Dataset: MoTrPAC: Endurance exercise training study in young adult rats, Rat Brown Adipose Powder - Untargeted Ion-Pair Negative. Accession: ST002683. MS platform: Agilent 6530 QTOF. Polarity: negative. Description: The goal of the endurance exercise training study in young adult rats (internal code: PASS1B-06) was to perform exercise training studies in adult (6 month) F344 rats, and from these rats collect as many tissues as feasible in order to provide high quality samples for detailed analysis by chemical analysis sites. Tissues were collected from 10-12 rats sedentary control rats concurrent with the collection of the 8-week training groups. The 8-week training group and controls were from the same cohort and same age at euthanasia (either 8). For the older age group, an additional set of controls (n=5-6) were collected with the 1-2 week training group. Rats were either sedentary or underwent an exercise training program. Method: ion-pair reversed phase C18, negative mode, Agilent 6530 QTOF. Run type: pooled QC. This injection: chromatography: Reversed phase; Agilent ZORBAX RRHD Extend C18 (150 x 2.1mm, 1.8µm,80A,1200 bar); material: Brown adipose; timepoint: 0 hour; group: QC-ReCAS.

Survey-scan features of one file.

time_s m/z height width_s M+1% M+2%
149 548.039 2.3e3 18 - -
149 303.082 2.3e3 14 - -
149 518.987 2.3e3 10 - -
149 451.983 2.2e3 7 - -
149 455.995 2.1e3 39 - -
149 159.940 2.1e3 18 - -
149 687.999 2.0e3 5 - -
149 670.032 1.9e3 22 - -
149 199.851 1.8e3 36 - -
149 543.938 1.8e3 10 - -
150 382.981 3.4e3 13 35 -
150 111.020 3.3e3 13 - -
150 523.009 3.3e3 9 - -
150 347.047 2.8e3 11 - -
150 467.949 2.5e3 19 - -
150 235.979 2.3e3 12 - -
151 441.007 6.5e3 10 23 45
151 401.051 6.5e3 8 19 -
151 423.031 4.9e3 8 - -
151 505.034 4.3e3 9 - -
151 118.928 3.7e3 18 - -
151 458.928 2.3e3 19 - -
151 429.052 2.3e3 5 - -
151 814.934 1.8e3 7 - -
151 792.049 1.8e3 5 - -
152 407.068 4.7e3 8 - -
152 394.961 3.5e3 22 - -
152 516.987 3.2e3 8 - -
152 483.054 3.1e3 10 - -
152 550.954 2.9e3 15 - -
152 632.956 2.9e3 14 48 -
152 534.965 2.1e3 9 - -
152 627.017 2.1e3 16 - -
152 464.983 2.1e3 6 - -
152 738.948 2.0e3 8 - -
152 611.921 1.9e3 17 - -
152 525.002 1.9e3 5 - -
153 620.999 4.2e3 15 - -
153 492.948 3.6e3 19 - -
153 267.935 2.8e3 17 - -
153 732.932 2.5e3 16 - -
153 796.960 2.2e3 11 - -
153 702.999 2.2e3 10 - -
153 816.936 1.9e3 13 - -
153 722.970 1.8e3 9 - -
153 469.030 1.8e3 14 - -
154 538.997 7.0e3 12 - -
154 505.001 4.0e3 13 - -
154 720.974 3.4e3 11 - -
154 714.959 3.2e3 15 38 -
154 650.929 2.5e3 16 - -
154 674.943 2.4e3 12 - -
154 481.987 2.1e3 15 - -
154 464.019 2.0e3 10 - -
154 564.983 2.0e3 15 - -
154 513.949 2.0e3 10 - -
154 538.929 1.9e3 16 - -
154 692.917 1.9e3 9 - -
154 700.927 1.8e3 15 - -
154 612.912 1.8e3 16 - -
155 638.973 6.4e3 15 - -
155 562.986 5.2e3 15 - -
155 545.015 5.0e3 16 - -
155 498.983 4.9e3 15 - -
155 510.935 4.1e3 16 - -
155 662.987 2.8e3 15 - -
155 734.927 2.6e3 15 - -
155 494.937 2.4e3 15 - -
155 412.934 2.4e3 15 - -
155 218.007 2.2e3 20 - -
155 698.929 2.0e3 15 - -
155 687.913 2.0e3 15 - -
155 652.928 2.0e3 9 - -
155 636.964 2.0e3 15 - -
155 574.832 1.8e3 9 - -
155 816.924 1.8e3 13 - -
155 714.884 1.8e3 12 - -
156 516.955 5.5e3 20 - -
156 416.979 4.7e3 16 - -
156 656.952 3.1e3 14 51 -
156 249.978 2.7e3 17 - -
156 518.954 2.5e3 17 - -
156 452.919 2.4e3 13 - -
156 472.865 2.4e3 16 - -
156 552.886 2.3e3 23 - -
156 210.922 2.0e3 21 - -
156 634.949 2.0e3 18 - -
156 614.985 2.0e3 11 - -
156 490.833 1.9e3 17 - -
157 558.966 4.9e3 17 - -
157 574.949 4.7e3 19 34 77
157 434.950 4.4e3 27 - -
157 580.986 4.4e3 15 - -
157 482.982 4.3e3 19 36 -
157 550.888 3.0e3 19 - -
157 334.976 2.7e3 14 - -
157 410.939 2.6e3 20 - -
157 431.943 2.3e3 16 - -
157 594.939 2.2e3 14 - -
157 370.921 2.2e3 49 - -
157 572.841 2.1e3 10 - -
157 374.925 2.0e3 57 - -
157 716.950 1.9e3 10 - -
157 531.916 1.9e3 12 - -
157 644.986 1.8e3 13 - -
157 693.927 1.8e3 14 - -
157 607.902 1.8e3 14 - -
158 232.869 4.0e3 74 - -
158 598.959 3.6e3 16 31 60
158 511.952 3.4e3 19 - -
158 640.969 3.4e3 15 - -
158 387.027 3.3e3 17 - -
158 429.949 3.3e3 20 - -
158 532.923 3.2e3 20 - -
158 554.872 2.9e3 18 - -
158 550.892 2.6e3 16 - -
158 396.876 2.5e3 18 - -
158 593.951 2.2e3 17 - -
158 578.937 2.1e3 14 - -
158 636.876 1.9e3 14 - -
158 528.906 1.8e3 25 - -
159 296.900 4.2e3 16 - -
159 378.903 3.5e3 16 - -
159 534.921 3.4e3 23 - -
159 592.937 2.9e3 19 - -
159 658.941 2.7e3 21 - -
159 614.924 2.5e3 13 - -
159 652.921 2.1e3 10 - -
159 632.884 2.1e3 20 - -
159 608.908 1.9e3 13 - -
160 368.922 2.9e3 65 - -
160 314.873 2.5e3 24 - -
160 680.959 2.5e3 16 - -
160 634.889 2.2e3 7 - -
160 596.955 2.0e3 18 - -
160 522.972 2.0e3 16 - -
160 478.879 2.0e3 18 - -
160 520.967 1.8e3 16 - -
160 372.889 1.8e3 8 - -
161 616.927 3.0e3 15 - -
161 514.956 2.4e3 24 - -
161 450.923 2.3e3 48 - -
161 512.936 2.2e3 18 - -
161 438.972 2.1e3 21 - -
161 460.909 2.0e3 9 - -
162 454.902 1.8e3 5 - -
164 436.948 2.1e3 16 - -
164 432.953 1.9e3 25 - -
173 532.930 2.0e3 16 - -
173 174.992 1.8e3 20 - -
178 518.954 2.2e3 8 - -
181 129.060 6.1e3 11 - -
181 369.052 2.4e3 13 - -
182 409.007 2.6e3 11 29 -
182 211.064 2.0e3 11 - -
183 305.022 4.5e3 16 - -
184 287.050 3.9e3 11 - -
184 307.019 2.3e3 11 - -
185 327.005 3.1e3 12 - -
186 387.026 2.8e3 23 - -
189 276.942 2.1e3 21 - -
190 358.943 1.8e3 15 - -
191 558.962 2.6e3 36 - -
192 296.096 2.2e3 8 - -
192 452.918 2.0e3 34 - -
193 598.957 3.4e3 40 - -
193 492.946 2.9e3 41 - -
194 492.950 2.3e3 14 - -
194 234.865 2.1e3 39 - -
194 674.941 2.0e3 24 - -
194 376.921 1.8e3 24 - -
194 512.935 1.8e3 34 - -
195 340.994 4.8e3 43 - -
195 258.991 2.1e3 27 - -
196 440.968 2.9e3 44 - -
196 536.916 2.0e3 40 - -
197 217.854 3.4e3 14 - -
198 199.851 2.5e3 23 - -
198 522.969 2.1e3 40 - -
198 431.946 1.8e3 17 - -
199 532.919 2.1e3 39 - -
199 600.953 2.0e3 28 - -
199 658.940 1.9e3 33 - -
200 436.946 2.6e3 20 - -
200 540.972 2.1e3 35 - -
201 422.997 6.0e3 39 - -
201 656.953 2.1e3 26 - -
201 618.920 1.9e3 27 - -
201 593.950 1.8e3 33 - -
201 474.861 1.8e3 9 - -
202 267.935 3.5e3 39 - -
202 334.977 3.1e3 37 - -
202 574.951 3.1e3 42 - -
202 616.931 2.7e3 36 - -
202 455.994 2.0e3 41 - -
203 494.935 3.0e3 39 - -
203 490.834 2.0e3 31 - -
203 370.921 2.0e3 24 - -
204 390.860 2.5e3 38 - -
204 232.976 2.3e3 19 - -
